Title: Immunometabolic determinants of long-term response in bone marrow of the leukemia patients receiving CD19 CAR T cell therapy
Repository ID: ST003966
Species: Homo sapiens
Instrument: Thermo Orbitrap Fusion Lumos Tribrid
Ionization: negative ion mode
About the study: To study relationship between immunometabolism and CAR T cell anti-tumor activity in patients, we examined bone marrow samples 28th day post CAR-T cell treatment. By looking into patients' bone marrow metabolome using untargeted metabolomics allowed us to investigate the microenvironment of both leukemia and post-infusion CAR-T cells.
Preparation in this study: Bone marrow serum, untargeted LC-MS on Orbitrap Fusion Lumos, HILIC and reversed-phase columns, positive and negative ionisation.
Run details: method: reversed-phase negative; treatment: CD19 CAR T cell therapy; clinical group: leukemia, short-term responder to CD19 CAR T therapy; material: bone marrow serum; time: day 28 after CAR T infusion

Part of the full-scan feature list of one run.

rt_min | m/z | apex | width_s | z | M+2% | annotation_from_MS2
10.60 | 483.369 | 1.9e6 | 5 | 1 | - |
10.63 | 830.592 | 3.9e6 | 36 | 1 | - | PC 36:2, C44H84NO8P [M+HCOO]-
10.63 | 517.390 | 3.0e6 | 3 | 1 | - |
10.64 | 457.354 | 1.4e6 | 2 | - | - |
10.65 | 852.575 | 1.8e6 | 35 | - | - | PC 38:5, C46H82NO8P [M+HCOO]-
10.68 | 441.359 | 2.6e6 | 3 | - | - |
10.69 | 465.359 | 5.3e6 | 2 | 1 | - |
10.70 | 437.328 | 1.4e6 | 3 | - | - |
10.75 | 590.347 | 5.5e6 | 10 | 1 | 8 | LPC 20:3, C28H52NO7P [M+HCOO]-
10.75 | 391.285 | 2.3e6 | 3 | - | - |
10.76 | 431.317 | 1.3e6 | 4 | - | - |
10.79 | 535.401 | 1.5e6 | 3 | 1 | - |
10.82 | 391.285 | 2.9e6 | 2 | 1 | - |
10.85 | 443.317 | 1.8e6 | 4 | 1 | - |
10.85 | 489.359 | 1.3e6 | 8 | 1 | - |
10.92 | 369.174 | 3.7e6 | 22 | 1 | - |
10.92 | 511.400 | 2.0e6 | 3 | - | - |
10.92 | 465.359 | 1.8e6 | 23 | 1 | - |
10.95 | 540.331 | 3.2e6 | 17 | 1 | - |
10.98 | 439.343 | 2.5e6 | 6 | 1 | - | C26H47O5-
11.02 | 379.158 | 8.5e6 | 3 | 1 | - |
11.02 | 463.343 | 3.5e6 | 4 | 1 | - |
11.02 | 134.895 | 1.5e6 | 6 | - | - |
11.03 | 359.208 | 2.3e6 | 8 | 1 | - | C18H31O7-
11.03 | 411.348 | 2.3e6 | 4 | - | - |
11.03 | 245.103 | 2.0e6 | 9 | - | - |
11.04 | 453.359 | 1.9e6 | 5 | 1 | - |
11.04 | 485.385 | 1.7e6 | 3 | - | - |
11.07 | 173.046 | 4.6e6 | 9 | 1 | - | C7H9O5-
11.07 | 421.333 | 1.9e6 | 8 | 1 | - |
11.07 | 143.071 | 1.8e6 | 6 | - | - |
11.08 | 279.233 | 2.9e6 | 3 | - | - |
11.09 | 429.195 | 2.8e6 | 3 | 1 | - |
11.09 | 489.359 | 1.7e6 | 4 | - | - |
11.12 | 511.400 | 2.2e6 | 4 | 1 | - | C30H55O6-
11.13 | 517.390 | 1.8e6 | 7 | - | - |
11.14 | 445.333 | 2.0e7 | 4 | 1 | - | C28H45O4-
11.14 | 467.315 | 1.8e6 | 5 | - | - |
11.21 | 387.026 | 1.4e6 | 65 | - | - |
11.22 | 445.333 | 1.2e7 | 3 | - | - |
11.23 | 537.416 | 2.2e7 | 4 | 1 | - | C32H57O6-
11.23 | 391.001 | 2.3e6 | 102 | - | - |
11.23 | 559.398 | 2.0e6 | 4 | 1 | - |
11.23 | 339.007 | 1.5e6 | 143 | - | - |
11.26 | 467.374 | 1.6e7 | 4 | 1 | 6 | C28H51O5-
11.26 | 539.432 | 1.5e7 | 2 | 1 | - |
11.26 | 489.357 | 1.7e6 | 4 | - | - |
11.26 | 415.021 | 1.6e6 | 90 | - | - |
11.27 | 573.453 | 2.5e6 | 3 | 1 | - |
11.31 | 383.014 | 1.5e6 | 53 | - | - |
11.32 | 405.017 | 2.3e6 | 85 | - | - |
11.32 | 182.988 | 2.1e6 | 20 | - | - | C3HF6O2-
11.32 | 373.010 | 2.0e6 | 75 | - | - |
11.32 | 358.995 | 1.9e6 | 65 | - | - |
11.32 | 351.008 | 1.7e6 | 52 | - | - |
11.32 | 371.014 | 1.4e6 | 68 | - | - |
11.32 | 323.014 | 1.4e6 | 134 | - | - |
11.32 | 291.007 | 1.4e6 | 51 | - | - |
11.35 | 467.374 | 9.0e6 | 4 | 1 | - | C28H51O5-
11.35 | 465.018 | 2.0e6 | 128 | - | - |
11.35 | 439.343 | 1.8e6 | 3 | - | - |
11.36 | 539.432 | 1.7e7 | 2 | 1 | 6 | C32H59O6-
11.36 | 397.206 | 6.9e6 | 19 | 1 | - | C21H33O5S-
11.36 | 447.348 | 5.6e6 | 9 | 1 | - |
11.36 | 517.390 | 2.1e6 | 3 | 1 | - |
11.36 | 491.374 | 1.3e6 | 5 | 1 | - |
11.36 | 374.132 | 1.3e6 | 2 | - | - |
11.37 | 355.158 | 6.5e6 | 3 | 1 | - |
11.37 | 133.924 | 1.4e6 | 13 | - | - |
11.38 | 173.046 | 4.9e6 | 9 | - | - | C7H9O5-
11.38 | 591.464 | 3.5e6 | 8 | 1 | - | C36H63O6-
11.38 | 433.012 | 2.4e6 | 53 | - | - |
11.38 | 244.908 | 2.3e6 | 15 | - | - |
11.38 | 437.024 | 2.3e6 | 58 | - | - |
11.38 | 246.905 | 2.2e6 | 14 | - | - |
11.38 | 401.005 | 2.1e6 | 134 | - | - |
11.38 | 469.030 | 1.9e6 | 106 | - | - |
11.38 | 447.028 | 1.6e6 | 51 | - | - |
11.38 | 463.022 | 1.4e6 | 60 | - | - |
11.38 | 451.039 | 1.3e6 | 54 | - | - |
11.38 | 479.034 | 1.3e6 | 47 | - | - |
11.39 | 411.348 | 2.0e6 | 5 | 1 | - |
11.40 | 511.400 | 2.7e6 | 6 | 1 | - |
11.41 | 134.895 | 3.0e6 | 9 | - | - |
11.41 | 439.380 | 1.3e6 | 4 | - | - |
11.42 | 132.923 | 1.2e7 | 14 | - | - |
11.42 | 114.934 | 2.3e6 | 8 | - | - |
11.42 | 245.103 | 2.3e6 | 8 | - | - |
11.42 | 145.924 | 1.5e6 | 14 | - | - |
11.43 | 116.928 | 4.7e7 | 8 | - | - |
11.43 | 100.934 | 2.1e7 | 14 | - | - |
11.43 | 115.921 | 1.7e7 | 14 | - | - |
11.43 | 381.174 | 1.6e7 | 3 | 1 | - |
11.43 | 144.923 | 1.4e7 | 13 | - | - |
11.43 | 117.929 | 5.6e6 | 8 | - | - |
11.43 | 265.148 | 3.5e6 | 4 | - | - | C12H26O4S [M-H]-
11.43 | 281.248 | 2.8e6 | 3 | - | - |
11.43 | 359.208 | 2.7e6 | 4 | - | - | C18H31O7-
11.43 | 101.934 | 2.5e6 | 12 | - | - |
11.43 | 339.200 | 1.5e6 | 9 | - | - |
11.43 | 231.932 | 1.5e6 | 7 | - | - |
11.43 | 646.428 | 1.5e6 | 3 | - | - |
11.43 | 423.348 | 1.4e6 | 5 | - | - |
11.43 | 565.447 | 1.4e6 | 5 | - | - |
11.43 | 118.927 | 1.3e6 | 8 | - | - |
11.44 | 539.432 | 1.0e7 | 4 | 1 | 5 | C32H59O6-
11.44 | 493.390 | 3.4e6 | 4 | 1 | - |
11.44 | 473.364 | 2.8e6 | 7 | 1 | - |
11.44 | 449.364 | 2.3e6 | 8 | 1 | - |
11.44 | 399.008 | 1.5e6 | 52 | - | - |
11.44 | 431.015 | 1.4e6 | 33 | - | - |
11.44 | 480.310 | 1.4e6 | 14 | - | - |
11.45 | 497.024 | 1.7e6 | 130 | - | - |
11.45 | 435.008 | 1.3e6 | 131 | - | - |
11.45 | 367.002 | 1.3e6 | 53 | - | - |
11.49 | 241.010 | 1.3e6 | 124 | - | - |
11.58 | 583.257 | 2.5e7 | 3 | 1 | 8 |
11.58 | 283.109 | 1.6e6 | 3 | - | - |
11.59 | 605.239 | 3.0e6 | 4 | 1 | - |
11.60 | 540.435 | 1.6e6 | 3 | - | - |
11.61 | 134.895 | 1.6e6 | 3 | - | - |
11.63 | 369.174 | 2.5e7 | 9 | 1 | 5 |
11.63 | 457.227 | 3.0e6 | 4 | - | - |
11.64 | 425.364 | 1.1e7 | 3 | 1 | - |
11.64 | 447.347 | 2.9e6 | 4 | 1 | - |
11.66 | 567.463 | 2.0e6 | 11 | 1 | - | C34H63O6-
11.66 | 519.405 | 1.9e6 | 6 | - | - |
11.66 | 501.395 | 1.7e6 | 5 | 1 | - |
11.70 | 491.374 | 2.0e6 | 4 | 1 | - |
11.74 | 178.994 | 2.1e6 | 78 | - | - | C4HF6O-
11.76 | 593.479 | 7.0e6 | 16 | 1 | - | C36H65O6-
11.88 | 495.406 | 3.1e6 | 4 | 1 | - | C30H55O5-
11.93 | 473.283 | 1.8e6 | 12 | 1 | - |
11.94 | 423.008 | 2.5e6 | 91 | 1 | - |
11.94 | 455.014 | 2.3e6 | 105 | - | - |
11.94 | 487.021 | 2.0e6 | 121 | - | - |
11.94 | 389.005 | 1.6e6 | 135 | - | - |
11.94 | 368.998 | 1.5e6 | 131 | - | - |
11.95 | 356.998 | 2.1e6 | 101 | - | - |
11.95 | 259.001 | 1.5e6 | 111 | - | - |
12.07 | 595.495 | 9.0e6 | 11 | 1 | 8 | C36H67O6-
12.07 | 617.477 | 1.4e6 | 11 | 1 | - |
12.31 | 411.385 | 1.3e6 | 4 | - | - |
12.57 | 557.458 | 3.2e6 | 4 | 1 | - |
12.64 | 473.005 | 2.2e6 | 52 | - | - |
12.64 | 439.002 | 2.1e6 | 38 | - | - |
12.64 | 374.989 | 1.9e6 | 31 | - | - |
12.64 | 406.996 | 1.7e6 | 32 | - | - |
12.64 | 421.012 | 1.5e6 | 127 | - | - |
12.65 | 483.009 | 2.2e6 | 68 | - | - |
12.65 | 505.011 | 2.2e6 | 42 | - | - |
12.65 | 537.018 | 2.1e6 | 30 | - | - |
12.65 | 451.002 | 1.9e6 | 123 | - | - |
12.65 | 418.996 | 1.7e6 | 128 | - | - |
12.65 | 339.200 | 1.7e6 | 17 | - | - |
12.65 | 503.015 | 1.7e6 | 38 | - | - |
12.65 | 453.018 | 1.5e6 | 68 | - | - |
12.65 | 408.993 | 1.3e6 | 105 | - | - |
12.66 | 297.153 | 4.0e6 | 14 | 1 | - | C16H25O3S-
12.66 | 471.009 | 1.8e6 | 38 | - | - |
12.66 | 481.012 | 1.6e6 | 64 | - | - |
12.66 | 579.028 | 1.6e6 | 33 | - | - |
12.66 | 416.999 | 1.5e6 | 78 | - | - |
12.66 | 551.033 | 1.3e6 | 48 | - | - |
12.68 | 440.999 | 2.1e6 | 63 | - | - |
12.68 | 500.999 | 2.0e6 | 38 | - | - |
12.68 | 515.015 | 2.0e6 | 53 | - | - |
12.68 | 547.021 | 1.8e6 | 48 | - | - |
12.69 | 325.184 | 6.7e6 | 17 | - | - | C18H29O3S-
12.69 | 533.006 | 2.1e6 | 32 | 1 | - |
12.69 | 519.027 | 1.8e6 | 63 | - | - |
12.69 | 601.030 | 1.6e6 | 24 | - | - |
12.72 | 449.006 | 1.7e6 | 53 | - | - |
12.72 | 468.993 | 1.6e6 | 44 | - | - |
12.72 | 458.990 | 1.3e6 | 27 | - | - |
12.72 | 326.188 | 1.3e6 | 12 | - | - |
12.73 | 461.047 | 1.8e7 | 5 | 1 | 35 |
12.73 | 565.012 | 1.8e6 | 29 | - | - |
12.73 | 499.003 | 1.8e6 | 32 | - | - |
12.73 | 569.024 | 1.7e6 | 27 | - | - |
12.73 | 553.013 | 1.6e6 | 27 | - | - |
12.74 | 483.029 | 3.2e6 | 5 | 1 | 74 |
12.79 | 398.937 | 1.4e6 | 4 | - | - |
12.84 | 490.996 | 1.8e6 | 27 | - | - |
12.84 | 521.006 | 1.7e6 | 28 | - | - |
12.84 | 597.019 | 1.7e6 | 26 | - | - |
12.84 | 513.019 | 1.6e6 | 33 | - | - |
12.84 | 535.022 | 1.4e6 | 37 | - | - |
12.84 | 495.009 | 1.3e6 | 33 | - | - |
12.85 | 587.015 | 1.8e6 | 19 | - | - |
12.85 | 583.002 | 1.6e6 | 20 | - | - |
12.85 | 629.025 | 1.5e6 | 23 | - | - |
12.86 | 395.190 | 4.0e6 | 5 | 1 | - |
12.86 | 523.002 | 1.9e6 | 24 | - | - |
12.86 | 545.025 | 1.5e6 | 32 | - | - |
12.86 | 456.993 | 1.4e6 | 27 | - | - |
12.86 | 493.012 | 1.3e6 | 38 | - | - |
12.87 | 619.021 | 1.6e6 | 20 | - | - |
12.87 | 563.016 | 1.5e6 | 27 | - | - |
12.89 | 615.009 | 1.5e6 | 19 | - | - |
